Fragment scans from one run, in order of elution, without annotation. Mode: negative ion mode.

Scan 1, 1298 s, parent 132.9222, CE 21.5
m/z = 100.9321,115.9193,116.9194,132.9221
Abund = 8,100,5,21

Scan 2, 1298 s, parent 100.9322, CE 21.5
m/z = 99.9243,100.8983,100.9246,100.9321,101.0226
Abund = 32,1,31,100,1

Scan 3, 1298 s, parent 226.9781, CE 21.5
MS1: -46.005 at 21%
m/z = 68.9942,94.9497,112.9842,158.9745,183.1385,194.9212
Abund = 8,2,100,5,3,2

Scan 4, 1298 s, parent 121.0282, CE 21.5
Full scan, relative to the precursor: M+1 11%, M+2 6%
m/z = 55.3502,57.7351,59.5140,67.3711,70.8226,72.4938,94.0283,114.3469,121.0282
Abund = 2,2,2,2,11,2,5,2,100

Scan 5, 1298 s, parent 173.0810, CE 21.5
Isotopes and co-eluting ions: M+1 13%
m/z = 59.0123,71.0100,99.9244,111.0802,115.9192,116.9270,127.1115,128.0814,129.0546,129.0910,129.8780,155.8857,156.8937,173.0810
Abund = 6,12,8,58,7,10,4,2,3,5,12,4,3,100

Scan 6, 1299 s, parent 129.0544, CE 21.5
m/z = 85.0281,99.9241,101.0023,101.0230,129.0544
Abund = 100,49,18,17,22

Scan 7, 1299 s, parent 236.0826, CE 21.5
m/z = 91.9299,103.9188,107.9250,162.8926,174.0090,176.0240,178.0400,203.9404,204.9403,236.0835
Abund = 17,19,14,15,26,68,100,29,23,23

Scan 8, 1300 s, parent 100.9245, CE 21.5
m/z = 99.9243,100.9246,100.9321,101.0228
Abund = 34,33,100,1

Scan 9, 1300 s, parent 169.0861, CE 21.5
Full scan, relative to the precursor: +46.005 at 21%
m/z = 71.0485,97.0644,125.0595,125.0959,141.0903,169.0858
Abund = 12,10,10,100,4,45

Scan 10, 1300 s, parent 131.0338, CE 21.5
m/z = 70.9202,70.9244,85.0279,85.0645,87.0437,98.9374,99.9245,113.9249,131.0339
Abund = 28,15,7,24,63,12,38,100,36

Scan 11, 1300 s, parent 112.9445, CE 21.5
m/z = 68.9942
Abund = 100

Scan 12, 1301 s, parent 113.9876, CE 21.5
m/z = 59.0488,68.9942,69.9976,71.0771,97.9300,113.9877
Abund = 3,100,90,9,17,18

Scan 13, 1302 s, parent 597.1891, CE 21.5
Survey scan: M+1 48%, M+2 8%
m/z = 58.9672,87.9203,100.9322,112.9840,115.9195,158.9745,489.9512
Abund = 2,2,23,13,37,100,2

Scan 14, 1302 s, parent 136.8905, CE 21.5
m/z = 93.0332,136.8905
Abund = 18,100

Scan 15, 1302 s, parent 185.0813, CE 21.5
m/z = 56.0710,97.0645,123.0804,125.0959,127.8877,138.8902,140.8659,140.8987,141.0907,141.9045,142.0950,156.8937,185.0812
Abund = 4,5,9,16,5,5,5,68,59,5,5,100,37

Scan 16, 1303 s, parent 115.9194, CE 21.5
m/z = 99.9243,115.9194
Abund = 12,100

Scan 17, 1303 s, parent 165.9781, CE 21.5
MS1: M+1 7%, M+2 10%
m/z = 57.9742,84.0009,116.9275,122.0323,134.0057,165.9781
Abund = 1,1,1,1,1,100

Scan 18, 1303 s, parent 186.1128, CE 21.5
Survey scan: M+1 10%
m/z = 89.9889,125.0959,139.8887,141.9036,142.8968,158.8920,186.1126
Abund = 2,57,3,4,15,22,100

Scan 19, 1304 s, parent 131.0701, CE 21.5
m/z = 85.0644,87.0437,88.0047,95.8639,96.9991,98.9379,99.9244,113.0238,113.9249,131.0699
Abund = 19,49,6,6,6,7,40,8,100,30

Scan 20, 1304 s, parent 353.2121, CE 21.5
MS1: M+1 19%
m/z = 125.8922,213.9587,353.2124
Abund = 3,3,100

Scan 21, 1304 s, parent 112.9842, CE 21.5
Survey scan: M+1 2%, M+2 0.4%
m/z = 68.9942,112.9842
Abund = 100,9

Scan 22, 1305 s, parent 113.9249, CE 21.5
m/z = 57.0330,59.0486,68.9942,69.9976,97.9300,113.9249
Abund = 1,3,68,60,11,100

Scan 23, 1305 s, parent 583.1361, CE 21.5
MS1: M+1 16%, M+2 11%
m/z = 70.9199,70.9241,98.9477,100.9321,115.9195,144.9223,163.0837,364.3762,378.2901
Abund = 51,26,15,39,65,100,12,13,12

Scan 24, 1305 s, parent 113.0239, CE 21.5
m/z = 68.9942
Abund = 100

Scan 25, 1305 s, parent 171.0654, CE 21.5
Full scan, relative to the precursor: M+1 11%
m/z = 54.8919,54.9436,109.0642,111.0795,127.0753,127.1116,171.0655
Abund = 7,7,14,13,100,15,49

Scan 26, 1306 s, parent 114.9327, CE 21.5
m/z = 68.9943,71.0486,97.9300,99.9244,114.9327
Abund = 25,2,11,65,100

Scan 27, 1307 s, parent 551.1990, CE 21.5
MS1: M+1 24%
m/z = 68.9942,112.9842,373.0336
Abund = 15,100,2

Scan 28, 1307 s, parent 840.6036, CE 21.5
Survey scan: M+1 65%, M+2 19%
m/z = 69.9234,100.9322,115.9194,158.9744
Abund = 12,14,36,100

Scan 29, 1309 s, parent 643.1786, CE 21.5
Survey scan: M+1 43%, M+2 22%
m/z = 100.9322,115.9194,158.9745,231.1547,269.8820,286.1547,371.6649
Abund = 22,55,100,4,4,4,4

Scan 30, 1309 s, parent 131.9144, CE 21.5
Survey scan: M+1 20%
m/z = 99.9243,100.9321,115.9194
Abund = 7,6,100

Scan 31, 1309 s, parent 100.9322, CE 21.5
m/z = 57.0330,100.9322
Abund = 1,100

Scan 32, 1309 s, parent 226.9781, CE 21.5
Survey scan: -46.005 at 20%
m/z = 68.9942,112.9842,158.9749,209.1178
Abund = 5,100,3,2

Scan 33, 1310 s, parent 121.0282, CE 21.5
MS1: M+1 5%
m/z = 55.0349,94.0282,121.0282
Abund = 2,4,100

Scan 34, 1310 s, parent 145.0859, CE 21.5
m/z = 83.0487,99.0803,99.9244,100.9322,101.0594,101.9325,115.9193,116.9195,116.9275,145.0862
Abund = 5,2,5,66,5,8,100,12,5,5

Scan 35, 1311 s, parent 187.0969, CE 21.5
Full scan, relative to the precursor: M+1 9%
m/z = 59.0124,69.9687,75.9030,99.9243,100.9322,115.9191,116.9275,125.0600,125.0959,126.0992,138.9253,142.8972,143.8979,158.8922,159.8929,169.0863,187.0969
Abund = 1,1,1,2,1,1,1,1,49,3,1,10,13,15,19,2,100

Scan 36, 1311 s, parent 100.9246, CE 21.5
m/z = 99.9243,100.9246,100.9321,100.9644,101.0228
Abund = 32,33,100,1,1

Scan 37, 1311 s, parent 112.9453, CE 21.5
m/z = 68.9942
Abund = 100

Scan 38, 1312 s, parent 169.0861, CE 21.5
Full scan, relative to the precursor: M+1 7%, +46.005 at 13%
m/z = 71.0487,97.0646,115.9500,123.0802,125.0595,125.0958,169.0861
Abund = 12,5,4,7,10,100,53

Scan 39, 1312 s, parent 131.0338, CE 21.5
m/z = 85.0645,87.0438,99.9242,113.0234,113.9249,131.0339
Abund = 21,43,29,9,100,19

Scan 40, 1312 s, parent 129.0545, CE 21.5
m/z = 84.9371,85.0279,99.9245,101.0232,129.0549
Abund = 24,100,64,26,66

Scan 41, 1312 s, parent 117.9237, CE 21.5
m/z = 99.9243,100.9244,101.9226,117.9271
Abund = 59,11,3,100

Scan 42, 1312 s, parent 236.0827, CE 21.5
m/z = 71.0766,85.9969,97.8554,103.9191,107.9249,135.9926,145.9284,174.0089,176.0240,178.0401,203.9408,204.9404,236.0847
Abund = 39,8,7,17,10,11,13,31,71,100,29,22,15

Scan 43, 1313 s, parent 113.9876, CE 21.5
m/z = 59.0486,68.9942,69.9976,97.9299,113.9876
Abund = 4,100,88,16,17

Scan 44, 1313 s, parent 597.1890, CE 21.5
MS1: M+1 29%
m/z = 55.0316,62.0266,100.9323,112.9839,115.9193,126.1580,155.1168,158.9744,242.0922,310.3069,392.0058
Abund = 4,4,24,17,52,4,4,100,4,4,4

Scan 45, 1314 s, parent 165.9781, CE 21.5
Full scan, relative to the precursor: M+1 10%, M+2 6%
m/z = 87.9534,122.0598,134.0060,165.9780
Abund = 1,1,1,100

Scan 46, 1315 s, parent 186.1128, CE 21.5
m/z = 53.9656,108.8554,125.0958,141.9034,142.0945,142.8966,158.8920,186.1127
Abund = 2,2,68,2,3,11,20,100

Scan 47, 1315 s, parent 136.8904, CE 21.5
m/z = 74.9451,93.0332,136.8905
Abund = 2,23,100

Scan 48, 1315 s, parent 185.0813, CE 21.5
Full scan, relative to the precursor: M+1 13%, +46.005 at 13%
m/z = 61.9330,90.9940,123.0800,125.0957,139.8881,140.8987,141.0907,156.8935,185.0809
Abund = 5,5,10,23,5,67,85,100,55

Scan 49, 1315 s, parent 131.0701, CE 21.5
m/z = 54.9816,61.8909,64.9220,69.0333,85.0644,87.0439,99.9244,113.9249,131.0701
Abund = 6,6,6,9,24,36,36,100,28

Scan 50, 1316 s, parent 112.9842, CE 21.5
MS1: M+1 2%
m/z = 68.9942,112.9842
Abund = 100,9

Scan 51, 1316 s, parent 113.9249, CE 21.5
m/z = 57.0330,59.0487,68.9942,69.9976,92.8974,97.9300,113.9249
Abund = 2,3,66,62,1,11,100

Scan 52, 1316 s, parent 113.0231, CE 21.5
m/z = 68.9942
Abund = 100

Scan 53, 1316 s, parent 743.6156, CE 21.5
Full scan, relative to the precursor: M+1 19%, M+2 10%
m/z = 61.9869
Abund = 100

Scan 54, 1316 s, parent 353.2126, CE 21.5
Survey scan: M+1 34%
m/z = 68.9090,136.0966,138.9795,191.9850,310.9035,353.2124
Abund = 2,3,2,2,3,100

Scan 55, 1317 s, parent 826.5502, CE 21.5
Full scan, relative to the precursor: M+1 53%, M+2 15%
m/z = 100.9321,115.9193,144.9223,144.9586,233.8689,341.8176,644.8863
Abund = 33,76,100,13,3,4,4

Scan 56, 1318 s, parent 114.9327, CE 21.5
m/z = 68.9943,71.0122,97.9299,99.9244,112.8722,114.9327
Abund = 19,2,11,57,1,100

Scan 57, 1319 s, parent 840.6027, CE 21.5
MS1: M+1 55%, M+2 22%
m/z = 100.9321,115.9193,158.9744
Abund = 15,39,100

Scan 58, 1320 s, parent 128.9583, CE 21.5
m/z = 71.0244,71.0287,73.0513,85.0280,85.0720,99.9243,101.0229,110.1451
Abund = 64,44,19,100,18,57,32,19

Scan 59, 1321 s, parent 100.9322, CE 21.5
m/z = 83.9291,100.9322
Abund = 1,100

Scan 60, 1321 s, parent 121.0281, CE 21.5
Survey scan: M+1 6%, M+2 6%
m/z = 57.0505,67.0102,71.8974,94.0284,121.0282
Abund = 2,2,2,7,100

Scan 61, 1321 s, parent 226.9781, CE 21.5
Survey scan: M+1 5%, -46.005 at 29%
m/z = 68.9942,98.1315,112.9842,158.9750,182.8478
Abund = 8,4,100,5,5

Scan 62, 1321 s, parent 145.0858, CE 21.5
m/z = 83.0486,99.0800,99.9243,100.9321,101.0594,101.9323,115.9193,116.9195,116.9273,145.0856
Abund = 6,4,5,52,8,6,100,11,5,6

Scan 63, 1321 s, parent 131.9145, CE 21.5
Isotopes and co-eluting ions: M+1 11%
m/z = 99.9245,100.9322,115.9193
Abund = 8,6,100

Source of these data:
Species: Solanum lycopersicum
MS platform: Thermo Q Exactive Plus Orbitrap
Treatment: hypoxia (48 h waterlogging)
Extract: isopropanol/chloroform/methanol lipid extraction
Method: C30 reversed phase, negative mode
Material: roots
Strain: Moneymaker
This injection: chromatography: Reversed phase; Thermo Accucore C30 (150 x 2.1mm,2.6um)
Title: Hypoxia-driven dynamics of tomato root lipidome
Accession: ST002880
